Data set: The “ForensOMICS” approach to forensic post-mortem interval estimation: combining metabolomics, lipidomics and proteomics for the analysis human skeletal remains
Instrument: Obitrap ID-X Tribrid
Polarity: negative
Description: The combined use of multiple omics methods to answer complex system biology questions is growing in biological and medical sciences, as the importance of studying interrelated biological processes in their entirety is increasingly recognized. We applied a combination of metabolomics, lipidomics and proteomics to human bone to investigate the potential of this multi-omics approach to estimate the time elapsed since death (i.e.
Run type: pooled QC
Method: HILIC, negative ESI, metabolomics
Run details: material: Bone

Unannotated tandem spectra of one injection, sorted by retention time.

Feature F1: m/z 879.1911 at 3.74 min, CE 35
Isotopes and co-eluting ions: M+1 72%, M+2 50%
m/z | RA
:-: | :-:
91.0213 | 12
93.1124 | 6
102.0158 | 8
104.8798 | 8
116.1029 | 8
121.9512 | 14
121.9558 | 13
149.0085 | 15
165.0397 | 29
223.0270 | 100
239.0580 | 19
435.2206 | 14
482.4589 | 17
503.6580 | 14
666.7361 | 15
742.6066 | 18
768.4556 | 18
850.0443 | 18

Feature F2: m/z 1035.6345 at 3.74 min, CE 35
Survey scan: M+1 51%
m/z | RA
:-: | :-:
106.9622 | 9
117.8747 | 10
121.8722 | 12
227.7778 | 14
240.2603 | 15
341.7503 | 16
384.3865 | 18
418.2089 | 23
518.5988 | 17
562.0668 | 15
563.3449 | 14
567.0533 | 15
677.3254 | 19
945.6102 | 19
989.6285 | 100

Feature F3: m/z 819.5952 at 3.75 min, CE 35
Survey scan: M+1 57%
m/z | RA
:-: | :-:
113.0975 | 4
122.0266 | 7
125.0963 | 23
179.9377 | 5
187.0963 | 9
199.9232 | 7
219.9552 | 6
222.0819 | 7
281.2470 | 27
295.2280 | 7
303.1165 | 6
311.2209 | 14
313.0029 | 6
351.0923 | 7
555.3522 | 10
634.9888 | 7
793.9371 | 8
819.5953 | 100

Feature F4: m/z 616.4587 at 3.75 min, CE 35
m/z | RA
:-: | :-:
350.2352 | 63
375.2371 | 15
394.6566 | 3
462.2852 | 9
480.2950 | 100
554.3110 | 6
570.3446 | 55
616.4592 | 50

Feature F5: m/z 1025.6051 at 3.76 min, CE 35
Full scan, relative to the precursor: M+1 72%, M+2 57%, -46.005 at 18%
m/z | RA
:-: | :-:
131.1547 | 3
172.1084 | 4
173.9294 | 3
185.0710 | 3
203.0816 | 4
214.1178 | 5
223.9368 | 4
261.1679 | 4
278.8897 | 5
418.2067 | 10
536.2496 | 13
575.3670 | 4
677.3281 | 7
680.8692 | 4
741.8816 | 4
945.6025 | 42
989.6283 | 100

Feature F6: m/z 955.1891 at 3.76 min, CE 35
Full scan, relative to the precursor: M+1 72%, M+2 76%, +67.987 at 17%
m/z | RA
:-: | :-:
157.9530 | 21
165.0400 | 31
165.8283 | 22
207.2501 | 23
223.0267 | 83
225.0062 | 100
239.0582 | 31
286.8519 | 24
299.0251 | 44
328.2270 | 24
333.0716 | 25
367.0225 | 26
375.0442 | 24
643.4691 | 26
670.2170 | 26

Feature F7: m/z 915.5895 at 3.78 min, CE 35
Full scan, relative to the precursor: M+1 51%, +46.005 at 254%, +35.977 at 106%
m/z | RA
:-: | :-:
102.8952 | 16
103.8890 | 17
109.0888 | 19
122.0249 | 21
135.0037 | 19
138.0124 | 21
151.9591 | 23
161.7946 | 25
183.8981 | 29
212.2020 | 31
238.9976 | 28
915.5927 | 100

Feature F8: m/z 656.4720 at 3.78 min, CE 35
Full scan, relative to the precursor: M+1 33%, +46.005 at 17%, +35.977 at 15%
m/z | RA
:-: | :-:
121.9798 | 100
221.8947 | 84
289.0092 | 91
434.3503 | 100

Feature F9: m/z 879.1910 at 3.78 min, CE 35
m/z | RA
:-: | :-:
93.8628 | 25
109.9397 | 26
121.8944 | 52
134.1547 | 29
142.8958 | 33
142.9434 | 32
170.1117 | 40
223.0271 | 100
243.9664 | 41
260.7559 | 45
450.9356 | 46
469.1136 | 49
549.9598 | 58
640.2610 | 61
692.2983 | 56
832.6620 | 60

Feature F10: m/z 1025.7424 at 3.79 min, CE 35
m/z | RA
:-: | :-:
164.0703 | 4
172.1079 | 4
214.1187 | 4
281.2463 | 4
329.2310 | 4
370.8100 | 3
418.2076 | 19
477.3997 | 3
519.2234 | 3
536.2511 | 6
580.2780 | 3
591.6241 | 3
677.3259 | 9
697.2810 | 3
721.3502 | 3
915.5839 | 3
945.6039 | 31
989.6289 | 100

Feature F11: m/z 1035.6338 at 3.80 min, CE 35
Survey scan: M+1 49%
m/z | RA
:-: | :-:
122.0282 | 4
155.0893 | 5
169.1673 | 5
172.9415 | 5
191.7729 | 6
194.1570 | 6
217.0505 | 6
251.7223 | 6
271.7134 | 8
430.0707 | 6
536.2480 | 9
677.3273 | 14
677.9578 | 6
927.5884 | 7
945.6053 | 25
989.6290 | 100

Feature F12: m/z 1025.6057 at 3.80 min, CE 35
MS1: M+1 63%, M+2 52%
m/z | RA
:-: | :-:
172.1078 | 4
195.8872 | 3
214.1184 | 4
215.0819 | 4
232.1077 | 4
281.2462 | 4
418.2078 | 10
430.2048 | 3
536.2492 | 9
635.3140 | 4
639.5359 | 4
677.3282 | 10
810.5723 | 4
927.5959 | 5
945.6021 | 33
989.6284 | 100
1025.5984 | 5

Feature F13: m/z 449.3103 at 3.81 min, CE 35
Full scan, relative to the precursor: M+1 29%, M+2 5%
m/z | RA
:-: | :-:
83.0497 | 26
84.0691 | 24
92.0949 | 21
127.0393 | 31
139.0759 | 61
145.0215 | 22
225.2034 | 24
245.2749 | 25
341.3042 | 39
407.3514 | 100
435.9384 | 25

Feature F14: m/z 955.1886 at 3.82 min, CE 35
m/z | RA
:-: | :-:
98.9697 | 42
131.0050 | 66
132.1102 | 67
144.1622 | 67
165.0400 | 77
238.9009 | 90
374.2075 | 84
543.9531 | 84
560.2927 | 82
684.6995 | 77
714.7549 | 84
795.0413 | 99
866.2455 | 100

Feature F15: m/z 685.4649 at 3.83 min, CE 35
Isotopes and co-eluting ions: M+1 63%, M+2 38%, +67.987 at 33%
m/z | RA
:-: | :-:
110.9710 | 10
112.9846 | 22
130.0864 | 13
168.1133 | 11
289.7563 | 10
292.3504 | 9
315.1714 | 10
331.1425 | 9
368.2202 | 11
434.3723 | 36
452.3831 | 29
505.1310 | 10
506.3182 | 13
507.3207 | 35
639.4160 | 24
649.4874 | 100
659.9750 | 10
685.4631 | 44

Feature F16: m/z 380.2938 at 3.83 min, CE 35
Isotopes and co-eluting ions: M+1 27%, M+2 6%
m/z | RA
:-: | :-:
68.0624 | 2
129.1651 | 2
133.8474 | 2
190.7926 | 2
194.8120 | 2
256.2137 | 2
287.0840 | 2
380.2943 | 100

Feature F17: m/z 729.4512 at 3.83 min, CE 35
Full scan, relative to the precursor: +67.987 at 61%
m/z | RA
:-: | :-:
112.9858 | 59
154.0389 | 25
188.8255 | 22
281.2475 | 42
289.9870 | 21
311.2229 | 34
337.3059 | 23
349.2353 | 32
411.0930 | 23
428.1320 | 22
436.2701 | 24
475.2337 | 23
615.4639 | 100

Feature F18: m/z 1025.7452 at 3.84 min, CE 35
m/z | RA
:-: | :-:
109.9582 | 4
109.9619 | 4
122.0035 | 3
164.0699 | 4
188.0406 | 4
276.8246 | 4
281.2472 | 16
354.3271 | 6
418.2087 | 12
536.2490 | 9
547.9536 | 5
601.7166 | 7
677.3287 | 10
945.6033 | 31
989.6282 | 100

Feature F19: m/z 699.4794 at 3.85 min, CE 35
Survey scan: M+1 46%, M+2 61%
m/z | RA
:-: | :-:
82.0174 | 8
116.0717 | 11
120.9321 | 8
121.9865 | 9
131.1031 | 8
168.1138 | 10
174.2216 | 9
393.0433 | 10
434.3763 | 30
452.3881 | 16
498.7318 | 9
663.5096 | 100
699.4844 | 41

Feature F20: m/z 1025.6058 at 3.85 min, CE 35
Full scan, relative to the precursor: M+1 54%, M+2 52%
m/z | RA
:-: | :-:
179.1210 | 8
221.8571 | 8
281.2464 | 11
329.2327 | 8
343.1036 | 8
374.4187 | 8
399.2419 | 8
434.2579 | 8
530.8552 | 8
536.2474 | 14
551.3098 | 8
616.6770 | 8
648.5568 | 8
677.3275 | 12
698.5800 | 8
714.0836 | 9
945.6016 | 48
989.6287 | 100

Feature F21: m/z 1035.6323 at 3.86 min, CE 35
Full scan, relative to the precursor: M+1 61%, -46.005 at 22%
m/z | RA
:-: | :-:
100.0248 | 7
125.9294 | 9
143.8795 | 10
156.1564 | 12
165.1945 | 11
174.9473 | 10
182.0741 | 13
212.8042 | 10
214.7780 | 11
455.5316 | 13
470.8928 | 14
478.4806 | 12
583.6725 | 14
792.6623 | 14
945.6008 | 17
988.6157 | 15
989.6285 | 100

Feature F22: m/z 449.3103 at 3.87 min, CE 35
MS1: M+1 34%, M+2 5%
m/z | RA
:-: | :-:
83.0494 | 31
90.9847 | 26
100.9044 | 24
121.8906 | 37
127.0397 | 30
139.0754 | 76
195.8517 | 31
235.1759 | 26
271.1630 | 31
299.9858 | 31
306.0389 | 29
341.3046 | 40
383.3516 | 84
407.3513 | 100

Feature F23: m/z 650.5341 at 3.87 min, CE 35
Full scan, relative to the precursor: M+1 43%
m/z | RA
:-: | :-:
152.8447 | 3
199.0654 | 3
200.0327 | 3
291.1951 | 7
297.9915 | 3
309.2051 | 4
326.2317 | 4
486.5842 | 4
590.4766 | 24
650.5344 | 100

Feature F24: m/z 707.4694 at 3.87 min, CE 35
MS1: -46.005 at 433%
m/z | RA
:-: | :-:
103.8857 | 25
104.0821 | 22
112.9857 | 100
121.9822 | 26
239.1861 | 26
254.9654 | 26
273.8729 | 27
301.3172 | 25
591.0851 | 27

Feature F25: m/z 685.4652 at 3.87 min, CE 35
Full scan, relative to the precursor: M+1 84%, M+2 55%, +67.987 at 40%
m/z | RA
:-: | :-:
110.0549 | 12
112.9849 | 18
120.1210 | 11
144.8325 | 13
434.3723 | 33
452.3835 | 33
507.3202 | 33
639.4130 | 26
649.4877 | 100
674.7134 | 12
685.4651 | 58

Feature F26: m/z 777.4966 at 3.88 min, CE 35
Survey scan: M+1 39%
m/z | RA
:-: | :-:
111.9625 | 9
112.9849 | 100
116.0646 | 10
132.8324 | 13
150.1605 | 13
150.8416 | 14
241.1579 | 18
270.3331 | 14
318.7964 | 15
356.0001 | 15
481.7581 | 16
677.0389 | 15

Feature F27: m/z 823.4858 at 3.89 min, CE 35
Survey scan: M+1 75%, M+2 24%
m/z | RA
:-: | :-:
88.8883 | 8
100.9329 | 100
115.9199 | 56
115.9239 | 11
144.1884 | 12
158.9745 | 94
276.1628 | 15
277.7219 | 15
298.3541 | 17
503.5827 | 22
619.4779 | 33

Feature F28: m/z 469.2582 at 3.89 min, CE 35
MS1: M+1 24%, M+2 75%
m/z | RA
:-: | :-:
94.0218 | 23
101.9542 | 25
112.9850 | 67
146.0103 | 26
185.8322 | 29
262.7983 | 29
315.0608 | 38
333.0717 | 100
415.7062 | 26
423.1215 | 63

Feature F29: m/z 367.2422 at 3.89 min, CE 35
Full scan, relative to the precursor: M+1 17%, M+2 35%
m/z | RA
:-: | :-:
87.8950 | 4
109.0272 | 4
115.9176 | 4
116.0498 | 100
141.1738 | 4
156.9975 | 14
183.0496 | 13
199.0442 | 17
199.9757 | 4
224.0757 | 33
251.9982 | 6
264.0335 | 7
266.0129 | 5
268.0652 | 12
291.1128 | 5
296.0962 | 36
322.9635 | 4
324.0915 | 65

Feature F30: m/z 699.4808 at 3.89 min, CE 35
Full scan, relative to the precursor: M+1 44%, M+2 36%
m/z | RA
:-: | :-:
116.0717 | 8
168.1145 | 8
186.1245 | 5
282.2809 | 6
351.3029 | 5
397.2458 | 4
434.3760 | 38
452.3871 | 45
482.3976 | 10
663.5092 | 100
699.4859 | 71
